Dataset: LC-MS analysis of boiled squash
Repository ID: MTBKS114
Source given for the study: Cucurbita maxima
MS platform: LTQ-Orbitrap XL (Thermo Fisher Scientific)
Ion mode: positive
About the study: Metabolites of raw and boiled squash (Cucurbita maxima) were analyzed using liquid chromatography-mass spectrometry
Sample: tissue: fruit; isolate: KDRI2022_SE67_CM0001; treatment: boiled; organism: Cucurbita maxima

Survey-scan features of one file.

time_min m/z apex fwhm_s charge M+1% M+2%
5.76 364.064 9.4e4 8 - - -
5.76 561.013 9.3e4 6 - - -
5.76 446.150 8.1e4 6 - - -
5.76 1060.298 6.0e4 11 - - -
5.79 267.082 4.3e5 6 - - -
5.79 134.050 4.3e5 8 - - -
5.79 134.048 3.9e5 11 - - -
5.79 700.100 3.1e5 11 1 15 -
5.79 134.041 2.6e5 9 - - -
5.79 252.144 1.6e5 6 - - -
5.79 365.059 9.6e4 6 - - -
5.79 116.036 8.5e4 9 - - -
5.79 898.244 8.0e4 11 - - -
5.79 174.128 7.3e4 25 - - -
5.79 199.009 5.8e4 30 - - -
5.82 407.106 4.8e5 6 - - -
5.82 101.071 2.3e5 8 - - -
5.82 435.101 1.0e5 11 - - -
5.82 130.055 8.9e4 6 - - -
5.82 437.117 8.7e4 6 - - -
5.82 116.031 8.7e4 11 - - -
5.82 430.192 7.2e4 12 - - -
5.82 630.164 6.5e4 9 - - -
5.82 131.047 6.0e4 6 - - -
5.84 134.042 4.9e5 6 - - -
5.84 185.032 4.8e5 8 - - -
5.84 132.065 3.9e5 6 - - -
5.84 713.132 1.7e5 6 - - -
5.84 291.130 1.5e5 8 - - -
5.84 448.132 1.1e5 8 - - -
5.84 379.111 6.9e4 6 - - -
5.87 380.095 4.3e5 9 - - -
5.87 816.298 3.5e5 6 1 30 -
5.87 404.140 3.4e5 9 - - -
5.87 393.127 3.2e5 8 - - -
5.87 410.106 1.3e5 6 - - -
5.87 248.088 9.3e4 9 - - -
5.87 188.032 8.9e4 6 - - -
5.87 716.131 8.4e4 6 - - -
5.87 221.077 7.3e4 6 - - -
5.89 594.224 5.1e5 9 1 21 -
5.89 432.171 3.7e5 11 1 17 -
5.89 396.126 3.0e5 7 - - -
5.89 786.288 2.0e5 9 1 23 -
5.89 1142.384 1.9e5 6 - - -
5.89 273.119 1.6e5 7 - - -
5.89 309.058 1.6e5 6 - - -
5.89 366.116 1.4e5 6 - - -
5.89 390.161 1.3e5 6 - - -
5.89 285.013 1.2e5 9 - - -
5.89 151.073 9.6e4 7 - - -
5.89 1047.301 8.3e4 7 - - -
5.92 608.240 4.4e5 6 - - -
5.92 270.118 4.4e5 7 1 12 -
5.92 603.153 3.1e5 9 - - -
5.92 191.066 2.4e5 10 - - -
5.92 1124.373 2.1e5 7 1 35 -
5.92 253.092 2.1e5 9 - - -
5.92 175.108 1.4e5 7 - - -
5.92 478.176 1.4e5 9 - - -
5.92 756.277 1.3e5 11 1 42 -
5.92 374.129 1.3e5 7 - - -
5.92 885.249 1.2e5 6 - - -
5.92 980.330 9.2e4 6 - - -
5.92 356.130 8.5e4 6 - - -
5.92 330.140 8.0e4 11 - - -
5.92 288.129 7.2e4 7 - - -
5.94 284.134 4.5e5 7 - - -
5.94 394.111 3.9e5 6 - - -
5.94 370.145 3.3e5 4 - - -
5.94 296.097 2.3e5 10 - - -
5.94 814.282 2.3e5 9 1 61 -
5.94 177.123 2.2e5 7 - - -
5.94 1138.389 1.7e5 4 - - -
5.94 339.115 1.5e5 9 - - -
5.94 206.102 1.4e5 7 - - -
5.94 418.155 1.2e5 7 - - -
5.94 608.089 1.1e5 11 - - -
5.94 399.090 1.1e5 6 - - -
5.94 1029.291 1.0e5 6 - - -
5.94 449.116 1.0e5 6 - - -
5.94 483.069 9.8e4 6 - - -
5.94 405.009 7.7e4 9 - - -
5.94 459.111 7.1e4 6 - - -
5.94 1156.399 6.6e4 9 - - -
5.94 225.016 6.3e4 14 - - -
5.97 223.092 5.7e5 11 - - -
5.97 221.113 2.0e5 14 - - -
5.97 132.102 9.1e4 9 - - -
5.97 105.068 7.5e4 7 - - -
5.99 312.129 3.6e5 14 1 12 -
5.99 149.057 2.2e5 9 - - -
5.99 143.082 1.3e5 9 - - -
5.99 388.093 1.2e5 15 - - -
5.99 540.612 1.2e5 17 3 107 -
5.99 130.053 6.9e4 18 - - -
6.01 685.240 4.2e5 8 1 24 -
6.01 380.107 1.2e5 14 - - -
6.01 284.053 7.6e4 11 - - -
6.01 213.097 6.3e4 8 - - -
6.01 372.119 5.9e4 14 - - -
6.04 176.103 4.0e5 8 - - -
6.04 976.335 2.8e5 9 1 35 -
6.04 361.134 2.7e5 12 1 18 -
6.04 116.071 2.1e5 6 - - -
6.04 302.063 1.1e5 11 - - -
6.07 846.309 4.6e5 19 1 34 11
6.07 262.103 4.0e5 11 1 9 11
6.07 164.063 2.6e5 23 - - -
6.07 147.065 2.0e5 8 - - -
6.07 523.187 1.6e5 14 - - -
6.07 179.055 1.5e5 10 - - -
6.07 867.238 1.3e5 19 1 37 -
6.07 159.076 1.0e5 8 - - -
6.07 129.055 9.7e4 11 - - -
6.07 345.139 9.0e4 10 - - -
6.07 173.092 8.8e4 8 - - -
6.07 168.049 8.2e4 7 - - -
6.07 240.108 7.9e4 10 - - -
6.07 357.250 7.4e4 11 - - -
6.07 223.117 6.8e4 22 - - -
6.10 179.128 4.6e5 16 2 14 -
6.10 165.076 3.6e5 8 - - -
6.10 239.069 2.0e5 10 - - -
6.10 187.060 1.6e5 10 - - -
6.10 205.071 1.6e5 13 - - -
6.10 133.050 9.0e4 17 - - -
6.10 169.049 7.8e4 16 - - -
6.10 874.340 6.5e4 11 - - -
6.10 238.092 6.2e4 11 - - -
6.12 162.112 3.1e5 8 - - -
6.12 417.160 2.8e5 10 1 11 -
6.12 434.187 1.5e5 10 - - -
6.12 109.028 1.3e5 18 - - -
6.12 385.134 9.8e4 11 - - -
6.12 355.123 8.4e4 10 - - -
6.12 358.161 7.8e4 10 - - -
6.12 455.116 7.4e4 8 - - -
6.12 634.219 7.2e4 7 - - -
6.15 325.093 3.3e5 11 - - -
6.15 282.118 2.8e5 11 - - -
6.15 203.053 2.6e5 25 - - -
6.15 472.166 2.3e5 10 1 15 -
6.15 325.133 1.9e5 11 - - -
6.15 255.107 1.7e5 10 - - -
6.15 423.090 1.4e5 15 - - -
6.15 458.150 1.3e5 11 - - -
6.15 176.078 1.1e5 8 - - -
6.15 187.037 1.1e5 8 - - -
6.15 687.174 1.1e5 10 - - -
6.15 164.092 9.8e4 11 - - -
6.15 524.207 9.4e4 13 - - -
6.15 325.078 9.2e4 10 - - -
6.15 325.140 8.1e4 10 - - -
6.15 160.060 7.9e4 10 - - -
6.15 175.060 6.8e4 17 - - -
6.15 325.027 5.9e4 8 - - -
6.18 363.069 4.2e5 10 1 16 -
6.18 666.245 4.1e5 10 1 23 -
6.18 384.150 3.1e5 13 1 14 -
6.18 525.121 3.0e5 10 1 17 -
6.18 247.081 3.0e5 11 - - -
6.18 241.071 2.3e5 10 - - -
6.18 193.050 1.6e5 11 - - -
6.18 219.170 1.5e5 8 - - -
6.18 279.119 1.5e5 11 - - -
6.18 229.071 1.4e5 11 - - -
6.18 828.298 1.3e5 10 - - -
6.18 1170.415 1.2e5 8 - - -
6.18 217.071 1.1e5 11 - - -
6.18 199.060 1.1e5 11 - - -
6.18 152.584 1.1e5 7 - - -
6.18 235.060 9.7e4 10 - - -
6.18 990.351 8.9e4 8 - - -
6.18 168.066 8.5e4 10 - - -
6.18 211.060 8.4e4 11 - - -
6.20 811.272 3.0e5 11 1 35 -
6.20 1008.362 2.1e5 11 - - -
6.20 325.096 1.9e5 10 - - -
6.20 115.039 1.3e5 25 - - -
6.20 325.082 1.2e5 8 - - -
6.20 122.027 1.2e5 10 - - -
6.20 325.136 1.1e5 11 - - -
6.20 973.325 1.1e5 13 1 51 -
6.20 532.223 1.1e5 10 - - -
6.20 235.092 9.9e4 14 - - -
6.20 451.145 8.8e4 11 - - -
6.20 289.085 7.6e4 14 - - -
6.20 1153.387 6.4e4 11 - - -
6.20 464.143 6.4e4 7 - - -
6.20 163.063 6.3e4 17 - - -
6.23 829.282 5.5e5 11 1 37 12
6.23 1009.346 5.5e5 9 1 45 15
6.23 991.336 3.7e5 9 1 30 14
6.23 1188.426 3.1e5 12 1 38 15
6.23 278.135 2.4e5 8 - - -
6.23 112.051 2.4e5 6 - - -
6.23 325.126 1.5e5 14 - - -
6.23 306.118 9.0e4 8 - - -
6.23 271.072 6.6e4 11 - - -
6.23 1333.450 6.5e4 8 1 49 -
6.23 291.119 5.9e4 10 - - -
6.23 360.138 5.8e4 15 - - -
6.26 192.087 4.9e5 8 - - -
6.26 847.294 2.8e5 14 1 29 -
6.26 1350.479 2.4e5 9 1 59 25
6.26 1047.302 1.3e5 14 1 45 -
6.26 1171.398 1.1e5 14 1 61 -
6.26 316.124 1.0e5 12 - - -
6.26 689.211 1.0e5 12 - - -
6.26 1368.489 8.2e4 11 1 51 -
6.26 185.044 5.8e4 12 - - -
6.28 177.062 5.7e5 9 - - -
6.28 143.082 3.1e5 8 - - -
6.28 217.118 3.1e5 9 - - -
6.28 221.065 2.4e5 15 - - -
6.28 256.103 2.1e5 11 - - -
6.28 800.267 1.2e5 9 - - -
6.28 825.274 1.1e5 7 - - -
6.28 327.121 8.5e4 20 - - -
6.28 134.056 8.1e4 8 - - -
6.28 113.023 6.8e4 17 - - -
6.28 586.209 6.4e4 9 - - -
6.28 323.145 6.3e4 14 - - -
6.28 443.123 6.1e4 9 - - -
6.28 376.145 5.9e4 12 - - -
6.28 397.181 5.8e4 14 - - -
6.31 290.076 3.2e5 12 2 29 -
6.31 298.062 3.0e5 19 2 24 -
6.31 565.155 2.8e5 12 1 18 -
6.31 244.093 1.8e5 9 - - -
6.31 405.098 1.7e5 12 - - -
6.31 777.306 1.5e5 7 2 70 -
6.31 379.088 1.4e5 12 - - -
6.31 258.118 1.3e5 10 - - -
6.31 939.359 1.2e5 6 2 97 -
6.31 159.051 1.1e5 7 - - -
6.31 901.351 8.3e4 6 - - -
6.31 577.245 7.8e4 12 - - -
6.31 1110.418 7.4e4 6 - - -
6.31 519.178 6.7e4 12 - - -
6.31 414.045 6.7e4 15 - - -
6.31 451.109 6.7e4 12 - - -
6.31 265.139 6.3e4 7 - - -
6.31 1143.527 6.0e4 9 2 109 -
6.33 204.147 4.4e5 7 - - -
6.33 229.129 2.7e5 12 - - -
6.33 186.076 1.5e5 20 - - -
6.33 282.087 1.5e5 12 - - -
6.33 289.057 9.9e4 12 - - -
6.33 338.131 8.9e4 6 - - -
6.33 948.364 8.7e4 9 2 129 -
6.33 208.030 8.5e4 14 - - -
6.33 280.103 8.2e4 13 - - -
6.35 353.084 3.5e5 7 - - -
6.35 123.065 1.9e5 9 - - -
6.35 182.048 1.9e5 7 - - -
6.35 228.108 1.6e5 15 - - -
6.35 330.139 1.5e5 13 - - -
6.35 371.102 1.5e5 9 2 27 -
6.35 178.017 1.3e5 9 - - -
6.35 639.234 1.3e5 9 - - -
6.35 247.140 1.1e5 7 - - -
6.35 819.298 1.0e5 7 - - -
6.35 1139.653 7.7e4 12 1 65 -
6.35 260.053 7.4e4 6 - - -
6.35 200.044 6.9e4 9 - - -
6.35 105.055 6.6e4 13 - - -
6.35 249.037 6.0e4 14 - - -
6.35 448.166 5.7e4 6 - - -
6.38 360.186 5.4e5 9 1 18 -
6.38 657.245 1.9e5 9 1 18 -
6.38 674.272 1.5e5 6 - - -
6.38 302.144 1.5e5 9 - - -
6.38 285.118 1.4e5 7 - - -
6.38 629.250 1.3e5 6 - - -
6.38 727.209 1.1e5 10 - - -
6.38 452.128 1.0e5 7 - - -
6.38 295.102 9.4e4 13 - - -
6.38 447.171 8.6e4 7 - - -
6.38 174.128 7.8e4 13 - - -
6.38 460.115 6.9e4 10 2 47 -
6.38 251.034 6.8e4 10 - - -
6.38 330.176 6.7e4 7 - - -
6.40 547.145 2.1e5 13 1 17 -
6.40 1146.755 2.0e5 15 1 55 21
6.40 193.071 1.5e5 20 - - -
6.40 247.184 1.5e5 16 - - -
6.40 477.181 1.3e5 12 - - -
6.40 783.217 1.1e5 9 - - -
6.40 410.026 1.1e5 7 - - -
6.40 158.003 1.0e5 9 - - -
6.40 981.474 1.0e5 10 2 106 -
6.40 471.182 1.0e5 6 - - -
6.40 252.217 9.9e4 16 - - -
6.40 436.342 9.9e4 27 1 25 -
6.40 461.150 9.2e4 6 - - -
6.40 147.113 8.4e4 6 - - -
6.40 567.151 6.9e4 9 - - -
6.40 191.121 6.1e4 18 - - -
6.43 723.196 4.7e5 9 1 22 -
6.43 255.107 4.5e5 7 - - -
6.43 365.105 3.6e5 38 1 12 -
6.43 102.091 3.1e5 25 - - -
6.43 272.134 3.0e5 7 - - -
6.43 957.370 2.4e5 6 2 80 -
6.43 446.187 2.4e5 9 - - -
6.43 707.222 1.5e5 10 - - -
6.43 1128.428 1.5e5 7 2 73 -
6.43 786.312 1.4e5 9 2 60 -
6.43 174.076 1.4e5 9 - - -
6.43 709.198 1.3e5 7 - - -
6.43 541.141 1.3e5 10 2 38 -
6.43 360.140 1.2e5 29 - - -
6.43 883.258 1.1e5 7 - - -
6.43 367.081 1.1e5 7 - - -
6.43 533.155 9.6e4 7 - - -
6.43 712.199 9.3e4 7 - - -
6.43 293.063 8.6e4 6 - - -
6.43 370.083 7.9e4 9 - - -
6.43 704.213 7.2e4 9 - - -
6.43 235.176 6.7e4 16 - - -
6.43 235.174 6.5e4 30 - - -
6.45 430.192 3.6e5 7 1 15 -
6.45 300.165 3.3e5 7 - - -
6.45 127.050 2.0e5 7 - - -
6.45 1065.312 1.7e5 7 1 41 -
6.45 142.086 1.2e5 6 - - -
6.45 135.084 7.3e4 10 - - -
6.45 1407.430 7.1e4 7 - - -
6.45 638.250 6.4e4 6 - - -
6.48 523.187 3.8e5 16 1 24 -
6.48 1206.436 2.8e5 16 - - -
6.48 1387.002 9.3e4 6 - - -
6.48 277.092 8.6e4 19 - - -
6.48 386.165 8.3e4 22 - - -
6.48 1208.443 5.7e4 7 - - -
6.50 276.119 2.3e5 9 - - -
6.50 363.069 2.2e5 9 - - -
6.52 370.171 6.0e5 10 - - -
6.52 144.065 4.4e5 6 - - -
6.52 251.076 3.2e5 12 - - -
6.52 666.245 2.3e5 10 - - -
6.52 253.071 1.9e5 10 - - -
6.52 325.105 1.7e5 12 - - -
6.52 811.272 1.6e5 7 1 27 -
6.52 1369.471 1.4e5 13 1 71 32
6.52 1189.408 1.4e5 12 1 48 -
6.52 620.240 1.3e5 9 - - -
6.52 325.123 1.3e5 13 1 21 -
6.52 1008.362 1.0e5 10 - - -
6.52 525.122 1.0e5 9 - - -
6.52 532.223 1.0e5 9 - - -
6.52 1117.387 1.0e5 9 - - -
6.52 416.213 9.1e4 15 - - -
6.52 272.085 6.4e4 12 - - -
6.52 1027.857 6.2e4 10 2 162 -
6.52 828.299 5.7e4 7 - - -
6.55 1072.414 3.4e5 16 1 41 14
6.55 1027.357 2.6e5 13 1 38 -
6.55 326.011 2.0e5 9 - - -
6.55 328.008 1.7e5 9 - - -
6.55 388.190 1.7e5 12 - - -
6.55 388.171 1.5e5 13 - - -
6.55 388.194 1.2e5 12 - - -
6.55 800.303 1.1e5 9 - - -
6.55 288.155 1.1e5 9 - - -
6.55 1414.531 1.0e5 12 - - -
6.55 223.060 9.6e4 12 - - -
6.55 1198.416 8.4e4 9 - - -
6.55 173.088 6.5e4 7 - - -
6.55 366.139 6.2e4 19 - - -
6.57 659.251 3.8e5 9 1 27 -
6.57 115.087 3.0e5 7 - - -
6.57 497.198 3.0e5 9 1 18 -
6.57 361.134 2.9e5 18 - - -
6.57 162.089 2.2e5 7 - - -
6.57 821.304 1.2e5 9 1 35 -
6.57 101.071 6.5e4 7 - - -
6.60 665.261 3.4e5 7 1 24 -
6.60 162.076 3.2e5 7 - - -
6.60 839.314 2.7e5 12 1 38 -
6.60 845.325 2.0e5 9 - - -
6.60 218.150 1.4e5 14 - - -
6.60 1187.442 1.3e5 9 1 45 -
6.60 1181.431 1.1e5 14 - - -
6.60 1001.367 8.5e4 9 - - -
6.62 1019.378 3.6e5 15 1 40 13
6.62 148.097 1.5e5 11 - - -
6.62 147.022 9.7e4 8 - - -
6.62 490.213 8.2e4 8 - - -
6.62 333.177 5.9e4 6 - - -
6.65 180.032 5.0e5 9 - - -
6.65 522.149 4.1e5 8 1 18 -
6.65 1199.442 4.1e5 9 1 49 15
6.65 146.117 1.4e5 6 - - -
6.65 1361.496 9.2e4 12 1 45 -
6.65 1371.002 8.8e4 6 - - -
6.65 1464.030 8.7e4 9 2 101 -
6.65 1292.971 8.4e4 9 2 86 -
